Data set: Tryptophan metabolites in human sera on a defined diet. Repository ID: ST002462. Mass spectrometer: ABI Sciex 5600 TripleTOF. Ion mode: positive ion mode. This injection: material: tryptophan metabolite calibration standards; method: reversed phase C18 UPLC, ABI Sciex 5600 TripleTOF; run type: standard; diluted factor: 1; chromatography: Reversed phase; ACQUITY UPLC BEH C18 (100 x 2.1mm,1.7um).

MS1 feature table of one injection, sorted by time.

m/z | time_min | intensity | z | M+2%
225.984 | 8.93 | 3.6e2 | - | -
371.149 | 8.93 | 3.5e2 | - | -
235.197 | 8.93 | 3.4e2 | - | -
186.241 | 8.93 | 3.4e2 | - | -
171.165 | 8.93 | 3.3e2 | - | -
179.125 | 8.93 | 3.3e2 | - | -
279.196 | 8.93 | 3.2e2 | - | -
234.010 | 8.93 | 3.2e2 | - | -
303.922 | 8.93 | 3.0e2 | - | -
101.973 | 8.93 | 3.0e2 | - | -
155.124 | 8.93 | 3.0e2 | - | -
236.198 | 8.93 | 2.9e2 | - | -
341.140 | 8.93 | 2.9e2 | - | -
103.966 | 8.93 | 2.8e2 | - | -
125.107 | 8.93 | 2.8e2 | - | -
194.139 | 8.93 | 2.8e2 | - | -
178.140 | 8.93 | 2.6e2 | - | -
110.970 | 8.93 | 2.5e2 | - | -
119.097 | 9.24 | 4.2e2 | - | -
213.135 | 9.85 | 5.6e2 | - | -
190.954 | 9.85 | 3.9e2 | - | -
208.968 | 9.85 | 3.8e2 | - | -
352.359 | 9.85 | 3.3e2 | - | -
391.335 | 9.85 | 3.0e2 | - | -
258.917 | 9.85 | 2.8e2 | - | -
239.119 | 9.85 | 2.5e2 | - | -
126.974 | 9.89 | 8.0e2 | - | -
124.098 | 9.89 | 3.1e2 | - | -
219.199 | 9.89 | 2.6e2 | - | -
141.973 | 10.20 | 4.7e2 | - | -
162.014 | 10.20 | 2.4e2 | - | -
96.969 | 10.24 | 4.4e3 | - | -
158.978 | 10.24 | 3.3e3 | - | -
130.979 | 10.24 | 2.1e3 | - | -
113.973 | 10.24 | 6.5e2 | - | -
186.977 | 10.24 | 6.4e2 | 1 | -
195.934 | 10.27 | 7.0e2 | - | -
145.969 | 10.27 | 2.7e2 | - | -
258.917 | 10.27 | 2.7e2 | - | -
353.361 | 10.27 | 2.6e2 | - | -
151.090 | 10.31 | 4.1e2 | - | -
97.969 | 10.35 | 7.3e2 | - | -
352.359 | 10.35 | 6.4e2 | - | -
335.168 | 10.35 | 6.0e2 | - | -
413.321 | 10.35 | 4.1e2 | - | -
208.968 | 10.35 | 4.0e2 | - | -
117.969 | 10.35 | 4.0e2 | - | -
167.935 | 10.35 | 3.2e2 | - | -
275.924 | 10.35 | 2.7e2 | - | -
241.281 | 10.35 | 2.6e2 | - | -
143.973 | 10.43 | 4.8e2 | - | -
114.982 | 10.43 | 4.1e2 | - | -
391.335 | 10.43 | 3.6e2 | - | -
220.138 | 10.43 | 3.4e2 | - | -
205.110 | 10.43 | 3.0e2 | - | -
207.159 | 10.43 | 2.8e2 | - | -
371.149 | 10.43 | 2.7e2 | - | -
220.206 | 10.43 | 2.6e2 | - | -
226.206 | 10.50 | 1.1e3 | 1 | -
261.142 | 10.58 | 4.5e2 | - | -
175.995 | 10.58 | 3.5e2 | - | -
236.967 | 10.58 | 3.2e2 | - | -
187.081 | 10.58 | 2.7e2 | - | -
234.119 | 10.58 | 2.6e2 | - | -
145.945 | 10.62 | 8.8e2 | - | -
69.999 | 10.62 | 4.9e2 | - | -
56.053 | 10.62 | 3.8e2 | - | -
84.004 | 10.62 | 3.5e2 | - | -
303.922 | 10.66 | 2.8e2 | - | -
153.108 | 10.66 | 2.8e2 | - | -
217.887 | 10.66 | 2.6e2 | - | -
261.142 | 10.81 | 4.5e2 | - | -
290.306 | 10.93 | 1.1e3 | - | -
97.970 | 10.96 | 6.7e2 | - | -
373.269 | 11.00 | 2.6e2 | - | -
159.980 | 11.04 | 3.5e2 | - | -
192.160 | 11.16 | 3.6e2 | - | -
129.066 | 11.19 | 2.8e2 | - | -
242.313 | 11.31 | 4.6e2 | - | -
138.993 | 11.35 | 2.9e2 | - | -
214.114 | 11.50 | 2.7e2 | - | -
117.946 | 11.58 | 1.6e3 | - | -
97.975 | 11.58 | 3.8e2 | - | -
205.109 | 11.58 | 3.2e2 | - | -
241.281 | 11.58 | 3.1e2 | - | -
195.125 | 11.58 | 2.6e2 | - | -
258.918 | 11.58 | 2.6e2 | - | -
158.171 | 11.65 | 1.8e3 | 1 | -
210.113 | 11.65 | 3.3e2 | - | -
313.184 | 11.65 | 2.9e2 | - | -
250.208 | 11.69 | 5.5e3 | 1 | -
228.223 | 11.69 | 3.7e3 | 1 | -
310.276 | 11.69 | 1.1e3 | - | -
128.965 | 11.69 | 7.8e2 | - | -
175.167 | 11.69 | 3.9e2 | - | -
187.082 | 11.69 | 2.8e2 | - | -
211.194 | 11.73 | 8.7e2 | - | -
193.180 | 11.73 | 7.7e2 | - | -
268.221 | 11.73 | 5.6e2 | - | -
336.174 | 11.73 | 4.2e2 | - | -
141.003 | 11.73 | 3.9e2 | - | -
119.968 | 11.73 | 3.2e2 | - | -
153.105 | 11.73 | 2.9e2 | - | -
226.206 | 11.73 | 2.6e2 | - | -
167.937 | 11.73 | 2.5e2 | - | -
193.107 | 11.73 | 2.5e2 | - | -
145.138 | 11.85 | 2.1e3 | - | -
285.101 | 11.85 | 9.7e2 | - | -
257.103 | 11.88 | 2.2e3 | - | -
274.122 | 11.88 | 5.6e2 | - | -
223.090 | 11.92 | 1.1e3 | - | -
70.996 | 11.92 | 2.5e2 | - | -
98.970 | 11.96 | 1.4e3 | - | -
115.975 | 11.96 | 9.5e2 | 1 | -
126.975 | 11.96 | 8.9e2 | - | -
335.168 | 11.96 | 7.2e2 | - | -
100.965 | 11.96 | 6.4e2 | - | -
136.075 | 11.96 | 5.3e2 | - | -
279.127 | 11.96 | 5.3e2 | - | -
192.161 | 11.96 | 4.9e2 | - | -
90.515 | 11.96 | 3.8e2 | - | -
94.974 | 11.96 | 3.7e2 | - | -
130.062 | 11.96 | 3.6e2 | - | -
195.124 | 11.96 | 3.6e2 | - | -
341.138 | 11.96 | 3.5e2 | - | -
279.192 | 11.96 | 3.2e2 | - | -
142.981 | 11.96 | 3.1e2 | - | -
300.184 | 11.96 | 2.9e2 | - | -
147.131 | 11.96 | 2.8e2 | - | -
253.173 | 11.96 | 2.6e2 | - | -
209.178 | 11.96 | 2.5e2 | - | -
55.012 | 12.00 | 4.0e2 | - | -
277.177 | 12.00 | 3.8e2 | - | -
84.003 | 12.00 | 3.5e2 | - | -
61.044 | 12.00 | 2.6e2 | - | -
351.300 | 12.04 | 2.5e2 | - | -
247.161 | 12.08 | 4.6e2 | - | -
97.963 | 12.08 | 4.4e2 | - | -
124.976 | 12.11 | 1.5e3 | - | -
352.356 | 12.11 | 5.4e2 | - | -
237.143 | 12.11 | 4.4e2 | - | -
140.083 | 12.11 | 4.1e2 | - | -
193.143 | 12.11 | 3.7e2 | - | -
249.177 | 12.11 | 3.4e2 | - | -
145.969 | 12.11 | 2.9e2 | - | -
171.119 | 12.11 | 2.8e2 | - | -
109.110 | 12.11 | 2.8e2 | - | -
140.002 | 12.11 | 2.6e2 | - | -
199.114 | 12.11 | 2.5e2 | - | -
271.221 | 12.15 | 7.1e2 | - | -
309.170 | 12.19 | 1.2e3 | - | -
245.107 | 12.23 | 2.4e3 | - | -
149.038 | 12.23 | 1.6e3 | - | -
56.053 | 12.23 | 7.2e2 | - | -
67.033 | 12.31 | 3.0e2 | - | -
413.323 | 12.31 | 2.9e2 | - | -
261.169 | 12.31 | 2.9e2 | - | -
350.299 | 12.34 | 6.5e2 | - | -
351.300 | 12.34 | 3.8e2 | - | -
301.177 | 12.34 | 3.7e2 | - | -
309.242 | 12.34 | 3.4e2 | - | -
352.298 | 12.34 | 2.7e2 | - | -
172.189 | 12.54 | 7.3e2 | - | -
327.051 | 12.69 | 1.1e3 | - | -
353.031 | 12.69 | 6.6e2 | - | -
251.030 | 12.69 | 6.5e2 | - | -
277.213 | 12.69 | 3.1e2 | - | -
175.011 | 12.69 | 2.8e2 | - | -
351.032 | 12.73 | 1.8e3 | - | -
349.035 | 12.73 | 1.6e3 | - | -
329.047 | 12.73 | 1.3e3 | - | -
335.168 | 12.73 | 9.3e2 | - | -
253.028 | 12.73 | 5.8e2 | - | -
414.322 | 12.73 | 5.1e2 | - | -
195.161 | 12.73 | 4.1e2 | - | -
279.192 | 12.73 | 4.0e2 | - | -
139.125 | 12.73 | 2.9e2 | - | -
193.144 | 12.73 | 2.7e2 | - | -
169.105 | 12.73 | 2.7e2 | - | -
291.192 | 12.73 | 2.6e2 | - | -
273.200 | 12.73 | 2.5e2 | - | -
186.079 | 12.77 | 8.4e2 | - | -
261.164 | 12.77 | 4.2e2 | - | -
197.102 | 12.77 | 2.6e2 | - | -
383.351 | 12.80 | 3.7e2 | - | -
220.138 | 12.80 | 3.6e2 | - | -
327.222 | 12.80 | 2.8e2 | - | -
145.969 | 12.80 | 2.8e2 | - | -
213.172 | 12.80 | 2.6e2 | - | -
101.972 | 12.80 | 2.6e2 | - | -
181.143 | 12.80 | 2.5e2 | - | -
69.999 | 12.92 | 5.2e2 | - | -
213.136 | 12.96 | 2.5e2 | - | -
349.231 | 13.00 | 2.7e2 | - | -
163.129 | 13.03 | 1.4e3 | - | -
239.191 | 13.03 | 5.7e2 | - | -
278.244 | 13.03 | 5.3e2 | - | -
437.250 | 13.07 | 8.7e3 | 1 | -
119.097 | 13.07 | 9.0e2 | - | -
135.094 | 13.07 | 7.2e2 | - | -
209.214 | 13.07 | 5.7e2 | - | -
256.259 | 13.07 | 4.5e2 | - | -
195.124 | 13.11 | 2.6e3 | 1 | -
167.088 | 13.11 | 2.4e3 | - | -
249.213 | 13.15 | 4.7e2 | - | -
111.127 | 13.19 | 2.7e2 | - | -
326.420 | 13.23 | 2.6e3 | 1 | -
219.199 | 13.23 | 1.1e3 | - | -
186.205 | 13.23 | 6.0e2 | - | -
239.118 | 13.23 | 4.3e2 | - | -
237.175 | 13.23 | 4.1e2 | - | -
253.172 | 13.23 | 4.1e2 | - | -
236.195 | 13.23 | 3.7e2 | - | -
168.092 | 13.23 | 3.6e2 | - | -
84.003 | 13.23 | 3.3e2 | - | -
336.173 | 13.23 | 2.9e2 | - | -
122.108 | 13.26 | 2.2e3 | - | -
391.334 | 13.26 | 1.2e3 | - | -
217.130 | 13.26 | 8.4e2 | 1 | -
173.098 | 13.26 | 6.3e2 | - | -
136.126 | 13.26 | 4.0e2 | - | -
293.207 | 13.26 | 3.7e2 | - | -
90.515 | 13.26 | 3.5e2 | - | -
261.161 | 13.26 | 3.3e2 | - | -
140.002 | 13.26 | 3.2e2 | - | -
205.110 | 13.26 | 3.1e2 | - | -
207.126 | 13.26 | 2.7e2 | - | -
251.158 | 13.26 | 2.7e2 | - | -
337.279 | 13.26 | 2.6e2 | - | -
169.102 | 13.26 | 2.6e2 | - | -
149.075 | 13.30 | 6.5e2 | - | -
69.999 | 13.30 | 5.4e2 | - | -
275.196 | 13.42 | 1.2e3 | - | -
253.210 | 13.42 | 1.0e3 | - | -
197.140 | 13.42 | 3.1e2 | - | -
273.142 | 13.53 | 5.2e2 | - | -
251.194 | 13.53 | 4.0e2 | - | -
430.945 | 13.53 | 2.7e2 | - | -
211.135 | 13.57 | 4.3e2 | - | -
241.206 | 13.57 | 4.2e2 | - | -
223.196 | 13.65 | 5.8e2 | - | -
234.120 | 13.65 | 2.8e2 | - | -
255.226 | 13.69 | 3.9e2 | - | -
207.198 | 13.69 | 3.7e2 | 1 | -
335.168 | 13.72 | 8.7e2 | - | -
305.195 | 13.72 | 7.9e2 | - | -
299.256 | 13.72 | 7.8e2 | - | -
441.357 | 13.72 | 7.3e2 | 1 | -
279.194 | 13.72 | 4.6e2 | 1 | -
221.142 | 13.72 | 3.4e2 | - | -
415.327 | 13.72 | 3.4e2 | - | -
349.231 | 13.72 | 3.4e2 | - | -
277.215 | 13.72 | 3.1e2 | - | -
371.210 | 13.72 | 3.0e2 | - | -
429.299 | 13.72 | 2.8e2 | - | -
307.225 | 13.72 | 2.5e2 | - | -
327.120 | 13.76 | 6.9e2 | - | -
84.003 | 13.76 | 2.8e2 | - | -
237.212 | 13.80 | 7.4e2 | - | -
56.053 | 13.84 | 3.2e3 | 1 | -
67.034 | 13.84 | 1.5e3 | 1 | -
52.021 | 13.84 | 7.9e2 | - | -
55.045 | 13.84 | 7.8e2 | - | -
319.266 | 13.84 | 4.7e2 | - | -
204.161 | 13.99 | 4.6e2 | - | -
235.197 | 14.07 | 6.2e2 | - | -
249.215 | 14.07 | 6.1e2 | - | -
69.999 | 14.07 | 4.6e2 | - | -
236.196 | 14.07 | 3.8e2 | - | -
119.097 | 14.07 | 3.2e2 | - | -
293.246 | 14.11 | 5.3e2 | - | -
253.246 | 14.11 | 4.1e2 | 1 | -
365.184 | 14.18 | 2.7e3 | 1 | -
277.214 | 14.18 | 1.1e3 | - | -
269.243 | 14.18 | 7.0e2 | - | -
305.195 | 14.18 | 6.7e2 | 1 | 22
161.114 | 14.18 | 4.6e2 | - | -
163.093 | 14.18 | 4.4e2 | - | -
329.199 | 14.18 | 2.8e2 | - | -
255.228 | 14.18 | 2.6e2 | - | -
226.207 | 14.18 | 2.5e2 | - | -
269.242 | 14.22 | 1.1e3 | - | -
313.275 | 14.22 | 9.8e2 | - | -
357.308 | 14.26 | 4.3e2 | - | -
445.374 | 14.30 | 6.9e2 | - | -
401.340 | 14.30 | 6.2e2 | - | -
321.281 | 14.30 | 2.9e2 | - | -
335.168 | 14.38 | 1.7e4 | 1 | 4
413.321 | 14.38 | 7.2e3 | 1 | -
219.200 | 14.38 | 5.3e3 | 1 | -
391.336 | 14.38 | 3.2e3 | 1 | 13
149.039 | 14.38 | 2.4e3 | 1 | -
313.184 | 14.38 | 2.4e3 | - | -
205.110 | 14.38 | 2.0e3 | 1 | -
91.062 | 14.38 | 9.9e2 | - | -
351.145 | 14.38 | 9.3e2 | - | -
358.247 | 14.38 | 6.9e2 | - | -
279.193 | 14.38 | 6.5e2 | 1 | -
150.143 | 14.38 | 5.2e2 | 1 | -
261.163 | 14.38 | 4.8e2 | - | -
436.400 | 14.38 | 3.8e2 | - | -
123.110 | 14.38 | 3.3e2 | - | -
385.358 | 14.38 | 3.0e2 | - | -
349.228 | 14.38 | 3.0e2 | - | -
90.515 | 14.38 | 2.8e2 | - | -
291.266 | 14.41 | 4.8e2 | - | -
301.179 | 14.53 | 2.6e3 | 1 | -
219.200 | 14.80 | 8.9e2 | 1 | -
136.075 | 14.87 | 3.7e2 | - | -
283.260 | 14.95 | 6.5e2 | - | -
163.129 | 14.99 | 1.0e3 | - | -
236.195 | 15.30 | 3.8e2 | - | -
205.110 | 15.30 | 3.2e2 | - | -
199.116 | 15.30 | 2.7e2 | - | -
186.079 | 15.33 | 7.1e2 | - | -
265.285 | 15.33 | 6.7e2 | 1 | -
283.299 | 15.33 | 6.6e2 | - | -
173.097 | 15.33 | 6.4e2 | 1 | -
321.281 | 15.33 | 5.2e2 | 1 | -
136.126 | 15.33 | 4.6e2 | - | -
167.088 | 15.33 | 4.5e2 | - | -
281.283 | 15.33 | 4.1e2 | - | -
349.228 | 15.33 | 3.3e2 | - | -
188.076 | 15.33 | 3.2e2 | - | -
251.210 | 15.33 | 3.1e2 | - | -
235.197 | 15.33 | 3.0e2 | - | -
279.128 | 15.33 | 2.9e2 | - | -
310.349 | 15.33 | 2.7e2 | - | -
158.979 | 15.33 | 2.7e2 | - | -
345.283 | 15.33 | 2.5e2 | - | -
54.012 | 15.37 | 2.0e4 | - | -
413.320 | 15.37 | 6.6e3 | - | -
315.214 | 15.37 | 4.0e3 | 1 | -
56.053 | 15.37 | 2.9e3 | - | -
391.336 | 15.37 | 2.6e3 | 1 | -
67.033 | 15.37 | 1.4e3 | - | -
124.099 | 15.37 | 1.2e3 | - | -
117.081 | 15.37 | 9.8e2 | - | -
335.169 | 15.37 | 9.5e2 | 1 | -
250.208 | 15.37 | 9.4e2 | - | -
52.021 | 15.37 | 7.7e2 | - | -
337.201 | 15.37 | 5.4e2 | - | -
415.327 | 15.37 | 5.0e2 | - | -
150.143 | 15.37 | 4.8e2 | - | -
143.974 | 15.37 | 3.8e2 | - | -
69.998 | 15.37 | 3.8e2 | - | -
436.400 | 15.37 | 3.5e2 | - | -
429.296 | 15.37 | 3.5e2 | - | -
91.061 | 15.37 | 2.7e2 | - | -
84.003 | 15.37 | 2.7e2 | - | -
385.358 | 15.37 | 2.5e2 | - | -
118.097 | 15.37 | 2.5e2 | - | -
97.962 | 15.37 | 2.5e2 | - | -
309.242 | 15.45 | 2.6e3 | - | -
310.247 | 15.45 | 1.0e3 | - | -
199.192 | 15.45 | 5.7e2 | - | -
111.127 | 15.45 | 5.4e2 | - | -
380.297 | 15.53 | 3.8e2 | - | -
261.171 | 15.60 | 6.8e2 | - | -
341.310 | 15.60 | 5.6e2 | - | -
297.277 | 15.60 | 4.4e2 | - | -
283.209 | 15.60 | 3.9e2 | - | -
313.184 | 15.60 | 3.9e2 | - | -
327.243 | 15.60 | 3.4e2 | - | -
424.420 | 15.60 | 2.9e2 | - | -
383.345 | 15.60 | 2.6e2 | - | -
341.137 | 15.60 | 2.5e2 | - | -
429.375 | 15.64 | 1.9e3 | 1 | -
473.408 | 15.64 | 1.9e3 | 1 | -
385.344 | 15.64 | 1.2e3 | 1 | -
305.195 | 15.64 | 7.4e2 | - | -
279.193 | 15.64 | 6.1e2 | 1 | -
468.449 | 15.64 | 5.5e2 | - | -
419.371 | 15.64 | 3.1e2 | - | -
407.390 | 15.64 | 2.5e2 | - | -
311.187 | 15.68 | 2.5e2 | - | -
449.208 | 15.83 | 3.5e2 | - | -
297.278 | 15.87 | 5.2e2 | - | -
261.163 | 15.87 | 3.9e2 | - | -
69.049 | 16.06 | 3.9e2 | - | -
115.975 | 16.06 | 3.2e2 | - | -
413.320 | 16.10 | 5.6e3 | 1 | -
122.108 | 16.10 | 2.4e3 | 1 | -
341.348 | 16.10 | 1.1e3 | 1 | -
98.970 | 16.10 | 9.8e2 | - | -
149.039 | 16.10 | 9.8e2 | - | -
108.091 | 16.10 | 9.5e2 | 1 | -
217.130 | 16.10 | 9.1e2 | - | -
124.977 | 16.10 | 7.8e2 | - | -
359.361 | 16.10 | 7.4e2 | 1 | -
392.338 | 16.10 | 7.2e2 | - | -
126.973 | 16.10 | 5.1e2 | - | -
195.123 | 16.10 | 5.0e2 | - | -
114.102 | 16.10 | 4.9e2 | - | -
311.185 | 16.10 | 4.3e2 | - | -
349.227 | 16.10 | 4.3e2 | - | -
381.346 | 16.10 | 4.0e2 | - | -
100.966 | 16.10 | 3.9e2 | - | -
355.328 | 16.10 | 3.7e2 | - | -
393.346 | 16.10 | 3.5e2 | - | -
